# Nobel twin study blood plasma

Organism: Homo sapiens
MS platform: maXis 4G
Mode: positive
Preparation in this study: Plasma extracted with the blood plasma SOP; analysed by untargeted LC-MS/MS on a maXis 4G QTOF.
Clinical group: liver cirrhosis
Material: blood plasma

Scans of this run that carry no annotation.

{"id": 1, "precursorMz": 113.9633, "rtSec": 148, "peak_list": [
  {"Mz": 90.9495, "relInt": 6},
  {"Mz": 113.9635, "relInt": 100}
]}

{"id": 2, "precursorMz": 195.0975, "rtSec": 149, "peak_list": [
  {"Mz": 113.9596, "relInt": 18},
  {"Mz": 122.0300, "relInt": 15},
  {"Mz": 135.0456, "relInt": 38},
  {"Mz": 137.0942, "relInt": 100},
  {"Mz": 140.0344, "relInt": 17},
  {"Mz": 154.1271, "relInt": 43},
  {"Mz": 154.9583, "relInt": 18},
  {"Mz": 155.1271, "relInt": 39},
  {"Mz": 166.1007, "relInt": 16},
  {"Mz": 195.0940, "relInt": 73}
]}

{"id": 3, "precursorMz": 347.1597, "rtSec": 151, "peak_list": [
  {"Mz": 168.0690, "relInt": 15},
  {"Mz": 198.0598, "relInt": 15},
  {"Mz": 199.1228, "relInt": 16},
  {"Mz": 227.1200, "relInt": 18},
  {"Mz": 228.1020, "relInt": 19},
  {"Mz": 255.1141, "relInt": 20},
  {"Mz": 273.1264, "relInt": 44},
  {"Mz": 274.1137, "relInt": 26},
  {"Mz": 329.1619, "relInt": 17},
  {"Mz": 347.1617, "relInt": 100}
]}

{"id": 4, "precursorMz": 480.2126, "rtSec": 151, "peak_list": [
  {"Mz": 147.1165, "relInt": 17},
  {"Mz": 152.0722, "relInt": 27},
  {"Mz": 156.0785, "relInt": 20},
  {"Mz": 285.1289, "relInt": 26},
  {"Mz": 302.1404, "relInt": 37},
  {"Mz": 375.0327, "relInt": 18},
  {"Mz": 385.1509, "relInt": 17},
  {"Mz": 407.3917, "relInt": 17},
  {"Mz": 478.2112, "relInt": 16},
  {"Mz": 480.2190, "relInt": 100}
]}

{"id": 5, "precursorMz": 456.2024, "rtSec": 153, "peak_list": [
  {"Mz": 191.0832, "relInt": 19},
  {"Mz": 203.0846, "relInt": 12},
  {"Mz": 205.0993, "relInt": 11},
  {"Mz": 215.0842, "relInt": 43},
  {"Mz": 216.0923, "relInt": 40},
  {"Mz": 229.1005, "relInt": 13},
  {"Mz": 231.1160, "relInt": 32},
  {"Mz": 262.1597, "relInt": 100},
  {"Mz": 263.1644, "relInt": 27},
  {"Mz": 456.1979, "relInt": 80}
]}

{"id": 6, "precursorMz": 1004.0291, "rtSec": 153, "peak_list": [
  {"Mz": 383.1522, "relInt": 12},
  {"Mz": 440.1701, "relInt": 10},
  {"Mz": 450.9838, "relInt": 11},
  {"Mz": 557.8373, "relInt": 9},
  {"Mz": 560.0209, "relInt": 11},
  {"Mz": 584.8767, "relInt": 9},
  {"Mz": 595.9202, "relInt": 10},
  {"Mz": 685.0681, "relInt": 12},
  {"Mz": 943.9916, "relInt": 100},
  {"Mz": 944.9911, "relInt": 32}
]}

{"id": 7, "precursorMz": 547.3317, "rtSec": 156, "peak_list": [
  {"Mz": 89.0595, "relInt": 95},
  {"Mz": 133.0873, "relInt": 70},
  {"Mz": 175.1042, "relInt": 19},
  {"Mz": 177.1157, "relInt": 42},
  {"Mz": 221.1397, "relInt": 39},
  {"Mz": 283.1793, "relInt": 21},
  {"Mz": 327.2025, "relInt": 20},
  {"Mz": 526.9968, "relInt": 55},
  {"Mz": 536.9979, "relInt": 21},
  {"Mz": 547.3364, "relInt": 100}
]}

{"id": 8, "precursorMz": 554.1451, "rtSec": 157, "peak_list": [
  {"Mz": 266.1154, "relInt": 18},
  {"Mz": 280.1087, "relInt": 62},
  {"Mz": 281.1148, "relInt": 45},
  {"Mz": 283.1116, "relInt": 17},
  {"Mz": 296.1409, "relInt": 43},
  {"Mz": 297.1469, "relInt": 17},
  {"Mz": 360.1000, "relInt": 100},
  {"Mz": 361.1028, "relInt": 18},
  {"Mz": 378.1104, "relInt": 26},
  {"Mz": 554.1476, "relInt": 79}
]}

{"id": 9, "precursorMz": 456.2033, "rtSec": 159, "peak_list": [
  {"Mz": 215.0767, "relInt": 24},
  {"Mz": 216.0916, "relInt": 39},
  {"Mz": 231.1165, "relInt": 33},
  {"Mz": 241.0160, "relInt": 19},
  {"Mz": 262.1545, "relInt": 38},
  {"Mz": 307.1578, "relInt": 25},
  {"Mz": 345.0854, "relInt": 23},
  {"Mz": 381.9581, "relInt": 21},
  {"Mz": 414.2000, "relInt": 24},
  {"Mz": 456.2059, "relInt": 100}
]}

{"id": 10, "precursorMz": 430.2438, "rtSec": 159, "peak_list": [
  {"Mz": 123.1137, "relInt": 7},
  {"Mz": 159.0643, "relInt": 26},
  {"Mz": 176.0936, "relInt": 7},
  {"Mz": 178.0192, "relInt": 5},
  {"Mz": 216.1240, "relInt": 66},
  {"Mz": 217.1207, "relInt": 5},
  {"Mz": 242.1405, "relInt": 7},
  {"Mz": 243.1339, "relInt": 5},
  {"Mz": 331.2368, "relInt": 5},
  {"Mz": 430.2466, "relInt": 100}
]}

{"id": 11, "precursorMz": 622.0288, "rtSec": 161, "peak_list": [
  {"Mz": 214.9394, "relInt": 4},
  {"Mz": 228.9113, "relInt": 5},
  {"Mz": 247.9325, "relInt": 5},
  {"Mz": 287.9491, "relInt": 5},
  {"Mz": 289.9431, "relInt": 8},
  {"Mz": 329.9584, "relInt": 5},
  {"Mz": 413.9822, "relInt": 4},
  {"Mz": 477.9890, "relInt": 6},
  {"Mz": 540.0096, "relInt": 12},
  {"Mz": 622.0302, "relInt": 100}
]}

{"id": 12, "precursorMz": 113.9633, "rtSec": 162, "peak_list": [
  {"Mz": 113.0621, "relInt": 22},
  {"Mz": 113.9620, "relInt": 100},
  {"Mz": 114.0663, "relInt": 23},
  {"Mz": 114.0874, "relInt": 9}
]}

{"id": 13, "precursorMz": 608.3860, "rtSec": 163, "peak_list": [
  {"Mz": 89.0589, "relInt": 43},
  {"Mz": 133.0870, "relInt": 22},
  {"Mz": 188.9747, "relInt": 8},
  {"Mz": 222.1384, "relInt": 8},
  {"Mz": 258.8142, "relInt": 8},
  {"Mz": 300.0646, "relInt": 8},
  {"Mz": 351.0829, "relInt": 8},
  {"Mz": 591.3332, "relInt": 13},
  {"Mz": 592.3721, "relInt": 22},
  {"Mz": 608.3888, "relInt": 100}
]}

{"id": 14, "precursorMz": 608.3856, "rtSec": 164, "peak_list": [
  {"Mz": 89.0581, "relInt": 55},
  {"Mz": 90.0621, "relInt": 31},
  {"Mz": 133.0836, "relInt": 86},
  {"Mz": 184.9753, "relInt": 29},
  {"Mz": 235.1136, "relInt": 27},
  {"Mz": 316.7997, "relInt": 28},
  {"Mz": 322.9900, "relInt": 27},
  {"Mz": 591.3729, "relInt": 34},
  {"Mz": 592.3641, "relInt": 60},
  {"Mz": 608.3801, "relInt": 100}
]}

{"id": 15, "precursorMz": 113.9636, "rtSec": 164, "peak_list": [
  {"Mz": 90.9473, "relInt": 16},
  {"Mz": 91.9473, "relInt": 8},
  {"Mz": 95.0866, "relInt": 11},
  {"Mz": 113.9628, "relInt": 100}
]}

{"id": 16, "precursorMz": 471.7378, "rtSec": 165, "peak_list": [
  {"Mz": 86.0952, "relInt": 100},
  {"Mz": 110.0722, "relInt": 14},
  {"Mz": 132.1026, "relInt": 73},
  {"Mz": 245.1816, "relInt": 20},
  {"Mz": 296.1550, "relInt": 14},
  {"Mz": 306.1216, "relInt": 16},
  {"Mz": 324.1441, "relInt": 35},
  {"Mz": 325.1419, "relInt": 15},
  {"Mz": 349.6517, "relInt": 13},
  {"Mz": 397.1754, "relInt": 20}
]}

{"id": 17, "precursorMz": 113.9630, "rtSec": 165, "peak_list": [
  {"Mz": 90.9462, "relInt": 9},
  {"Mz": 113.9628, "relInt": 100}
]}

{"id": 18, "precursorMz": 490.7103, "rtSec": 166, "peak_list": [
  {"Mz": 110.0716, "relInt": 48},
  {"Mz": 221.0332, "relInt": 18},
  {"Mz": 297.1644, "relInt": 15},
  {"Mz": 311.1930, "relInt": 16},
  {"Mz": 330.1189, "relInt": 17},
  {"Mz": 338.1670, "relInt": 18},
  {"Mz": 363.1278, "relInt": 18},
  {"Mz": 419.6837, "relInt": 22},
  {"Mz": 434.6748, "relInt": 15},
  {"Mz": 490.7155, "relInt": 100}
]}

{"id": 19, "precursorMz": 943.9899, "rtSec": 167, "peak_list": [
  {"Mz": 110.0727, "relInt": 10},
  {"Mz": 166.0773, "relInt": 19},
  {"Mz": 170.0650, "relInt": 12},
  {"Mz": 324.1459, "relInt": 15},
  {"Mz": 448.4067, "relInt": 11},
  {"Mz": 672.9781, "relInt": 11},
  {"Mz": 937.9412, "relInt": 11},
  {"Mz": 940.4290, "relInt": 11},
  {"Mz": 942.4663, "relInt": 22},
  {"Mz": 943.9932, "relInt": 100}
]}

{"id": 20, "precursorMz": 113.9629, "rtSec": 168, "peak_list": [
  {"Mz": 88.0217, "relInt": 16},
  {"Mz": 97.0646, "relInt": 12},
  {"Mz": 108.9372, "relInt": 11},
  {"Mz": 110.9794, "relInt": 8},
  {"Mz": 113.9648, "relInt": 100}
]}

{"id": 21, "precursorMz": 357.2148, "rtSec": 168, "peak_list": [
  {"Mz": 123.1197, "relInt": 27},
  {"Mz": 143.0954, "relInt": 30},
  {"Mz": 182.9530, "relInt": 16},
  {"Mz": 216.1243, "relInt": 31},
  {"Mz": 250.1520, "relInt": 85},
  {"Mz": 263.1267, "relInt": 16},
  {"Mz": 263.1667, "relInt": 24},
  {"Mz": 268.0484, "relInt": 17},
  {"Mz": 293.1640, "relInt": 17},
  {"Mz": 357.2151, "relInt": 100}
]}

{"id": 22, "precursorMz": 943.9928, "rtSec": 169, "peak_list": [
  {"Mz": 138.0548, "relInt": 10},
  {"Mz": 157.0219, "relInt": 9},
  {"Mz": 185.0996, "relInt": 9},
  {"Mz": 362.9249, "relInt": 10},
  {"Mz": 398.9579, "relInt": 13},
  {"Mz": 530.3924, "relInt": 11},
  {"Mz": 639.0619, "relInt": 9},
  {"Mz": 878.9354, "relInt": 13},
  {"Mz": 887.3907, "relInt": 10},
  {"Mz": 943.9944, "relInt": 100}
]}

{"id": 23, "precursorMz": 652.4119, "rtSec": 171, "peak_list": [
  {"Mz": 89.0603, "relInt": 59},
  {"Mz": 177.1174, "relInt": 20},
  {"Mz": 238.9834, "relInt": 24},
  {"Mz": 285.1051, "relInt": 17},
  {"Mz": 346.9175, "relInt": 18},
  {"Mz": 470.7574, "relInt": 20},
  {"Mz": 511.7111, "relInt": 16},
  {"Mz": 635.3900, "relInt": 72},
  {"Mz": 636.3929, "relInt": 38},
  {"Mz": 652.4149, "relInt": 100}
]}

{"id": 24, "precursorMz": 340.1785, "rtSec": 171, "peak_list": [
  {"Mz": 119.0473, "relInt": 14},
  {"Mz": 199.1789, "relInt": 17},
  {"Mz": 220.9264, "relInt": 12},
  {"Mz": 227.0551, "relInt": 11},
  {"Mz": 231.0911, "relInt": 9},
  {"Mz": 234.1351, "relInt": 18},
  {"Mz": 289.0511, "relInt": 11},
  {"Mz": 297.1328, "relInt": 14},
  {"Mz": 328.7739, "relInt": 13},
  {"Mz": 340.1808, "relInt": 100}
]}

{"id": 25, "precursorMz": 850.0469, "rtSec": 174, "peak_list": [
  {"Mz": 164.9628, "relInt": 6},
  {"Mz": 563.9825, "relInt": 8},
  {"Mz": 613.8905, "relInt": 6},
  {"Mz": 697.3517, "relInt": 6},
  {"Mz": 746.8503, "relInt": 6},
  {"Mz": 768.5112, "relInt": 6},
  {"Mz": 807.9446, "relInt": 10},
  {"Mz": 808.0026, "relInt": 100},
  {"Mz": 809.0091, "relInt": 28},
  {"Mz": 850.0423, "relInt": 12}
]}

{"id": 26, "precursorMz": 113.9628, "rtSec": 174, "peak_list": [
  {"Mz": 88.0209, "relInt": 18},
  {"Mz": 90.9493, "relInt": 13},
  {"Mz": 96.0701, "relInt": 17},
  {"Mz": 100.9426, "relInt": 21},
  {"Mz": 113.9631, "relInt": 100}
]}

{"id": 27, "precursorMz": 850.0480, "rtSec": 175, "peak_list": [
  {"Mz": 227.9277, "relInt": 14},
  {"Mz": 245.9429, "relInt": 11},
  {"Mz": 247.9177, "relInt": 18},
  {"Mz": 248.9111, "relInt": 11},
  {"Mz": 347.9517, "relInt": 9},
  {"Mz": 543.9493, "relInt": 11},
  {"Mz": 675.9875, "relInt": 30},
  {"Mz": 808.0081, "relInt": 100},
  {"Mz": 809.0063, "relInt": 33},
  {"Mz": 850.0484, "relInt": 32}
]}

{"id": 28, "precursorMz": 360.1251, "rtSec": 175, "peak_list": [
  {"Mz": 91.0554, "relInt": 11},
  {"Mz": 121.0684, "relInt": 11},
  {"Mz": 144.0771, "relInt": 12},
  {"Mz": 153.0694, "relInt": 16},
  {"Mz": 208.0856, "relInt": 14},
  {"Mz": 216.0948, "relInt": 12},
  {"Mz": 249.1256, "relInt": 39},
  {"Mz": 250.1334, "relInt": 12},
  {"Mz": 280.1683, "relInt": 40},
  {"Mz": 360.1298, "relInt": 100}
]}

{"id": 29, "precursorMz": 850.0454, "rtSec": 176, "peak_list": [
  {"Mz": 216.9543, "relInt": 10},
  {"Mz": 248.9212, "relInt": 12},
  {"Mz": 280.8948, "relInt": 9},
  {"Mz": 435.4727, "relInt": 9},
  {"Mz": 590.0021, "relInt": 9},
  {"Mz": 760.3574, "relInt": 11},
  {"Mz": 807.9985, "relInt": 100},
  {"Mz": 808.9921, "relInt": 20},
  {"Mz": 809.0510, "relInt": 9},
  {"Mz": 850.0567, "relInt": 30}
]}

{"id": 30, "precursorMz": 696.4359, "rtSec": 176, "peak_list": [
  {"Mz": 89.0590, "relInt": 36},
  {"Mz": 133.0859, "relInt": 21},
  {"Mz": 177.1183, "relInt": 17},
  {"Mz": 220.1234, "relInt": 14},
  {"Mz": 239.1335, "relInt": 13},
  {"Mz": 354.1255, "relInt": 12},
  {"Mz": 462.9292, "relInt": 15},
  {"Mz": 530.8945, "relInt": 16},
  {"Mz": 679.4135, "relInt": 59},
  {"Mz": 696.4425, "relInt": 100}
]}

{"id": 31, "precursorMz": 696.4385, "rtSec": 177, "peak_list": [
  {"Mz": 89.0586, "relInt": 35},
  {"Mz": 133.0856, "relInt": 15},
  {"Mz": 233.0838, "relInt": 15},
  {"Mz": 233.1035, "relInt": 16},
  {"Mz": 343.1320, "relInt": 16},
  {"Mz": 354.2192, "relInt": 15},
  {"Mz": 615.2768, "relInt": 15},
  {"Mz": 635.3345, "relInt": 15},
  {"Mz": 679.4022, "relInt": 39},
  {"Mz": 696.4288, "relInt": 100}
]}

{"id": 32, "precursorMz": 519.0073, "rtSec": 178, "peak_list": [
  {"Mz": 257.0274, "relInt": 17},
  {"Mz": 391.0854, "relInt": 17},
  {"Mz": 392.4666, "relInt": 19},
  {"Mz": 398.9670, "relInt": 19},
  {"Mz": 414.9917, "relInt": 17},
  {"Mz": 415.1254, "relInt": 18},
  {"Mz": 417.0043, "relInt": 21},
  {"Mz": 442.4822, "relInt": 30},
  {"Mz": 498.4864, "relInt": 39},
  {"Mz": 507.4980, "relInt": 100}
]}

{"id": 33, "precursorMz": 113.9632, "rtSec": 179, "peak_list": [
  {"Mz": 90.9498, "relInt": 8},
  {"Mz": 113.9651, "relInt": 100}
]}

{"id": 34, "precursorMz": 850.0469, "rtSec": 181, "peak_list": [
  {"Mz": 83.0199, "relInt": 7},
  {"Mz": 86.0966, "relInt": 6},
  {"Mz": 228.9135, "relInt": 6},
  {"Mz": 395.4665, "relInt": 7},
  {"Mz": 675.9859, "relInt": 6},
  {"Mz": 807.9451, "relInt": 8},
  {"Mz": 808.0035, "relInt": 100},
  {"Mz": 809.0098, "relInt": 15},
  {"Mz": 810.0400, "relInt": 7},
  {"Mz": 850.0493, "relInt": 24}
]}

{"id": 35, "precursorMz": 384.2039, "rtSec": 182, "peak_list": [
  {"Mz": 89.0620, "relInt": 11},
  {"Mz": 144.0743, "relInt": 8},
  {"Mz": 164.9875, "relInt": 7},
  {"Mz": 210.1140, "relInt": 10},
  {"Mz": 276.1565, "relInt": 9},
  {"Mz": 277.1008, "relInt": 6},
  {"Mz": 289.9720, "relInt": 6},
  {"Mz": 329.1945, "relInt": 7},
  {"Mz": 381.6884, "relInt": 8},
  {"Mz": 384.2055, "relInt": 100}
]}

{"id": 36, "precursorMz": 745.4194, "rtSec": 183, "peak_list": [
  {"Mz": 87.0454, "relInt": 3},
  {"Mz": 110.0699, "relInt": 3},
  {"Mz": 132.0792, "relInt": 3},
  {"Mz": 197.0079, "relInt": 3},
  {"Mz": 303.0559, "relInt": 3},
  {"Mz": 539.2059, "relInt": 3},
  {"Mz": 714.7011, "relInt": 3},
  {"Mz": 742.3818, "relInt": 3},
  {"Mz": 742.4819, "relInt": 3},
  {"Mz": 745.4190, "relInt": 100}
]}

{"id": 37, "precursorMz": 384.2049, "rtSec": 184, "peak_list": [
  {"Mz": 89.0599, "relInt": 12},
  {"Mz": 158.0599, "relInt": 6},
  {"Mz": 166.0990, "relInt": 9},
  {"Mz": 188.1019, "relInt": 8},
  {"Mz": 210.1167, "relInt": 10},
  {"Mz": 227.0301, "relInt": 8},
  {"Mz": 321.2076, "relInt": 8},
  {"Mz": 368.1260, "relInt": 8},
  {"Mz": 381.6988, "relInt": 23},
  {"Mz": 384.2044, "relInt": 100}
]}

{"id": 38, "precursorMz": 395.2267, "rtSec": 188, "peak_list": [
  {"Mz": 89.0604, "relInt": 82},
  {"Mz": 133.0862, "relInt": 100},
  {"Mz": 144.0750, "relInt": 45},
  {"Mz": 155.0980, "relInt": 29},
  {"Mz": 166.0849, "relInt": 26},
  {"Mz": 177.1109, "relInt": 36},
  {"Mz": 188.0990, "relInt": 49},
  {"Mz": 210.1151, "relInt": 24},
  {"Mz": 265.1625, "relInt": 22},
  {"Mz": 393.1672, "relInt": 20}
]}

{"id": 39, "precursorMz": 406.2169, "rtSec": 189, "peak_list": [
  {"Mz": 90.0646, "relInt": 5},
  {"Mz": 170.9600, "relInt": 4},
  {"Mz": 188.1078, "relInt": 9},
  {"Mz": 210.1133, "relInt": 7},
  {"Mz": 212.0984, "relInt": 4},
  {"Mz": 276.1562, "relInt": 7},
  {"Mz": 294.1551, "relInt": 6},
  {"Mz": 359.9492, "relInt": 5},
  {"Mz": 403.7122, "relInt": 10},
  {"Mz": 406.2178, "relInt": 100}
]}

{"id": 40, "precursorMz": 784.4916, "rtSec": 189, "peak_list": [
  {"Mz": 86.0972, "relInt": 84},
  {"Mz": 179.0029, "relInt": 53},
  {"Mz": 205.0874, "relInt": 73},
  {"Mz": 376.1677, "relInt": 63},
  {"Mz": 382.0457, "relInt": 57},
  {"Mz": 392.0251, "relInt": 74},
  {"Mz": 539.0373, "relInt": 54},
  {"Mz": 629.2806, "relInt": 60},
  {"Mz": 661.3889, "relInt": 60},
  {"Mz": 784.4872, "relInt": 100}
]}

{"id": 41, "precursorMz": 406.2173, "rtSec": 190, "peak_list": [
  {"Mz": 98.9754, "relInt": 14},
  {"Mz": 144.0739, "relInt": 17},
  {"Mz": 150.9673, "relInt": 19},
  {"Mz": 185.9925, "relInt": 19},
  {"Mz": 227.0958, "relInt": 18},
  {"Mz": 253.0866, "relInt": 15},
  {"Mz": 282.0314, "relInt": 18},
  {"Mz": 297.0848, "relInt": 14},
  {"Mz": 403.7046, "relInt": 22},
  {"Mz": 406.2151, "relInt": 100}
]}

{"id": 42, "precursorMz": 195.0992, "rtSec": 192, "peak_list": [
  {"Mz": 107.0492, "relInt": 12},
  {"Mz": 123.0775, "relInt": 13},
  {"Mz": 128.0492, "relInt": 13},
  {"Mz": 133.0291, "relInt": 21},
  {"Mz": 161.0320, "relInt": 14},
  {"Mz": 173.0103, "relInt": 13},
  {"Mz": 173.0708, "relInt": 13},
  {"Mz": 176.1456, "relInt": 13},
  {"Mz": 191.0231, "relInt": 15},
  {"Mz": 195.0970, "relInt": 100}
]}

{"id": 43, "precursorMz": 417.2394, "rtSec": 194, "peak_list": [
  {"Mz": 89.0605, "relInt": 100},
  {"Mz": 133.0849, "relInt": 65},
  {"Mz": 144.0782, "relInt": 17},
  {"Mz": 155.0983, "relInt": 31},
  {"Mz": 175.0938, "relInt": 19},
  {"Mz": 177.1092, "relInt": 31},
  {"Mz": 188.1024, "relInt": 15},
  {"Mz": 210.1174, "relInt": 27},
  {"Mz": 375.2027, "relInt": 15},
  {"Mz": 415.2027, "relInt": 24}
]}

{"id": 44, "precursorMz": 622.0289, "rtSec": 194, "peak_list": [
  {"Mz": 186.9621, "relInt": 4},
  {"Mz": 225.9289, "relInt": 3},
  {"Mz": 243.9387, "relInt": 4},
  {"Mz": 245.9403, "relInt": 6},
  {"Mz": 285.9550, "relInt": 4},
  {"Mz": 393.9695, "relInt": 8},
  {"Mz": 455.9880, "relInt": 4},
  {"Mz": 540.0050, "relInt": 10},
  {"Mz": 558.0176, "relInt": 4},
  {"Mz": 622.0285, "relInt": 100}
]}

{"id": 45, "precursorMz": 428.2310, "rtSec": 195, "peak_list": [
  {"Mz": 80.9514, "relInt": 20},
  {"Mz": 133.0871, "relInt": 54},
  {"Mz": 173.1250, "relInt": 19},
  {"Mz": 199.9795, "relInt": 19},
  {"Mz": 236.9860, "relInt": 33},
  {"Mz": 257.0901, "relInt": 17},
  {"Mz": 272.0437, "relInt": 18},
  {"Mz": 330.1207, "relInt": 19},
  {"Mz": 403.7074, "relInt": 17},
  {"Mz": 428.2259, "relInt": 100}
]}

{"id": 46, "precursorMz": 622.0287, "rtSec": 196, "peak_list": [
  {"Mz": 228.9102, "relInt": 8},
  {"Mz": 247.9304, "relInt": 5},
  {"Mz": 267.9364, "relInt": 5},
  {"Mz": 291.9367, "relInt": 5},
  {"Mz": 331.9559, "relInt": 6},
  {"Mz": 413.9728, "relInt": 4},
  {"Mz": 415.9680, "relInt": 5},
  {"Mz": 539.9992, "relInt": 12},
  {"Mz": 558.0053, "relInt": 6},
  {"Mz": 622.0300, "relInt": 100}
]}

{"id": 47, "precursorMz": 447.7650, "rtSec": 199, "peak_list": [
  {"Mz": 89.0581, "relInt": 74},
  {"Mz": 177.1085, "relInt": 79},
  {"Mz": 210.1179, "relInt": 100},
  {"Mz": 211.0969, "relInt": 37},
  {"Mz": 232.1297, "relInt": 48},
  {"Mz": 254.1409, "relInt": 63},
  {"Mz": 316.1680, "relInt": 45},
  {"Mz": 428.2735, "relInt": 39},
  {"Mz": 439.2542, "relInt": 55},
  {"Mz": 439.7531, "relInt": 55}
]}

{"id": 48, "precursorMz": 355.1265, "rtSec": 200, "peak_list": [
  {"Mz": 144.0830, "relInt": 6},
  {"Mz": 171.1081, "relInt": 7},
  {"Mz": 237.0673, "relInt": 6},
  {"Mz": 270.9872, "relInt": 7},
  {"Mz": 297.1207, "relInt": 8},
  {"Mz": 314.1883, "relInt": 8},
  {"Mz": 323.1030, "relInt": 100},
  {"Mz": 324.1015, "relInt": 13},
  {"Mz": 353.2273, "relInt": 8},
  {"Mz": 355.1234, "relInt": 68}
]}

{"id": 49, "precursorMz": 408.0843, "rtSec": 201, "peak_list": [
  {"Mz": 102.0701, "relInt": 20},
  {"Mz": 118.0868, "relInt": 16},
  {"Mz": 230.0366, "relInt": 53},
  {"Mz": 258.0323, "relInt": 35},
  {"Mz": 286.0265, "relInt": 100},
  {"Mz": 288.0227, "relInt": 71},
  {"Mz": 304.0626, "relInt": 22},
  {"Mz": 321.0924, "relInt": 19},
  {"Mz": 332.0875, "relInt": 16},
  {"Mz": 406.1955, "relInt": 16}
]}

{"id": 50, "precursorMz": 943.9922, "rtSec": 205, "peak_list": [
  {"Mz": 251.1785, "relInt": 12},
  {"Mz": 252.1967, "relInt": 16},
  {"Mz": 255.1108, "relInt": 12},
  {"Mz": 310.1830, "relInt": 13},
  {"Mz": 480.1245, "relInt": 11},
  {"Mz": 509.0491, "relInt": 12},
  {"Mz": 672.0896, "relInt": 11},
  {"Mz": 680.1714, "relInt": 16},
  {"Mz": 685.8931, "relInt": 11},
  {"Mz": 943.9998, "relInt": 100}
]}

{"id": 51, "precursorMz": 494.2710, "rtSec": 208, "peak_list": [
  {"Mz": 89.0571, "relInt": 17},
  {"Mz": 129.0507, "relInt": 18},
  {"Mz": 188.1079, "relInt": 32},
  {"Mz": 210.1120, "relInt": 17},
  {"Mz": 228.0276, "relInt": 19},
  {"Mz": 232.1304, "relInt": 27},
  {"Mz": 390.1992, "relInt": 18},
  {"Mz": 483.7891, "relInt": 20},
  {"Mz": 491.2646, "relInt": 31},
  {"Mz": 494.2676, "relInt": 100}
]}

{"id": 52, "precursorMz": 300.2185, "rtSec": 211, "peak_list": [
  {"Mz": 85.0272, "relInt": 100},
  {"Mz": 111.1159, "relInt": 61},
  {"Mz": 139.1108, "relInt": 52},
  {"Mz": 169.0878, "relInt": 38},
  {"Mz": 211.0604, "relInt": 35},
  {"Mz": 211.1210, "relInt": 54},
  {"Mz": 212.1250, "relInt": 44},
  {"Mz": 239.1223, "relInt": 45},
  {"Mz": 241.1447, "relInt": 55},
  {"Mz": 284.1077, "relInt": 51}
]}

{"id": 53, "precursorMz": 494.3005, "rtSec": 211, "peak_list": [
  {"Mz": 87.0429, "relInt": 27},
  {"Mz": 102.0699, "relInt": 30},
  {"Mz": 117.0904, "relInt": 26},
  {"Mz": 133.0865, "relInt": 100},
  {"Mz": 155.1001, "relInt": 48},
  {"Mz": 170.8945, "relInt": 22},
  {"Mz": 177.1116, "relInt": 40},
  {"Mz": 199.1269, "relInt": 31},
  {"Mz": 268.1254, "relInt": 32},
  {"Mz": 316.0151, "relInt": 23}
]}

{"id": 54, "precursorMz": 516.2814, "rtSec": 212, "peak_list": [
  {"Mz": 89.0592, "relInt": 23},
  {"Mz": 130.0675, "relInt": 9},
  {"Mz": 152.0721, "relInt": 9},
  {"Mz": 276.1519, "relInt": 9},
  {"Mz": 321.0705, "relInt": 8},
  {"Mz": 459.1274, "relInt": 8},
  {"Mz": 498.4994, "relInt": 9},
  {"Mz": 505.2959, "relInt": 13},
  {"Mz": 514.3035, "relInt": 10},
  {"Mz": 516.2810, "relInt": 100}
]}

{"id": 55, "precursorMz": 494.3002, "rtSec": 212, "peak_list": [
  {"Mz": 89.0593, "relInt": 41},
  {"Mz": 102.0688, "relInt": 21},
  {"Mz": 133.0878, "relInt": 100},
  {"Mz": 199.1225, "relInt": 30},
  {"Mz": 199.1546, "relInt": 19},
  {"Mz": 199.9642, "relInt": 20},
  {"Mz": 221.1334, "relInt": 34},
  {"Mz": 326.0267, "relInt": 25},
  {"Mz": 363.1070, "relInt": 27},
  {"Mz": 410.0804, "relInt": 20}
]}

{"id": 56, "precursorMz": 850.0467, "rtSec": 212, "peak_list": [
  {"Mz": 217.0831, "relInt": 7},
  {"Mz": 243.9421, "relInt": 7},
  {"Mz": 245.9367, "relInt": 8},
  {"Mz": 350.0597, "relInt": 8},
  {"Mz": 387.8871, "relInt": 7},
  {"Mz": 652.2109, "relInt": 8},
  {"Mz": 808.0004, "relInt": 100},
  {"Mz": 809.0092, "relInt": 12},
  {"Mz": 826.8236, "relInt": 7},
  {"Mz": 850.0486, "relInt": 15}
]}

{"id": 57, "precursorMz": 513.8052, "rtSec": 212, "peak_list": [
  {"Mz": 135.1124, "relInt": 56},
  {"Mz": 177.1173, "relInt": 59},
  {"Mz": 196.0653, "relInt": 53},
  {"Mz": 226.1109, "relInt": 62},
  {"Mz": 317.9384, "relInt": 52},
  {"Mz": 332.0628, "relInt": 56},
  {"Mz": 345.1485, "relInt": 54},
  {"Mz": 399.3660, "relInt": 56},
  {"Mz": 475.5379, "relInt": 60},
  {"Mz": 513.8051, "relInt": 100}
]}

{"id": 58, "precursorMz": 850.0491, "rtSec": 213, "peak_list": [
  {"Mz": 219.9904, "relInt": 8},
  {"Mz": 234.9564, "relInt": 8},
  {"Mz": 499.9853, "relInt": 9},
  {"Mz": 502.2219, "relInt": 8},
  {"Mz": 642.6644, "relInt": 8},
  {"Mz": 655.9724, "relInt": 10},
  {"Mz": 808.0025, "relInt": 100},
  {"Mz": 809.0040, "relInt": 16},
  {"Mz": 811.5568, "relInt": 8},
  {"Mz": 850.0492, "relInt": 20}
]}

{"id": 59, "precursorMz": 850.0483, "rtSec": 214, "peak_list": [
  {"Mz": 227.1226, "relInt": 6},
  {"Mz": 321.9350, "relInt": 7},
  {"Mz": 420.8095, "relInt": 7},
  {"Mz": 432.9292, "relInt": 10},
  {"Mz": 452.8246, "relInt": 6},
  {"Mz": 758.7371, "relInt": 6},
  {"Mz": 808.0017, "relInt": 100},
  {"Mz": 808.9946, "relInt": 15},
  {"Mz": 848.4667, "relInt": 10},
  {"Mz": 850.0490, "relInt": 39}
]}

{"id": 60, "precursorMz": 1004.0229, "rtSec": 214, "peak_list": [
  {"Mz": 159.0559, "relInt": 13},
  {"Mz": 283.2374, "relInt": 20},
  {"Mz": 510.6168, "relInt": 13},
  {"Mz": 637.0542, "relInt": 13},
  {"Mz": 692.1879, "relInt": 11},
  {"Mz": 717.9886, "relInt": 15},
  {"Mz": 779.5436, "relInt": 11},
  {"Mz": 923.1864, "relInt": 14},
  {"Mz": 943.9827, "relInt": 100},
  {"Mz": 945.0149, "relInt": 33}
]}
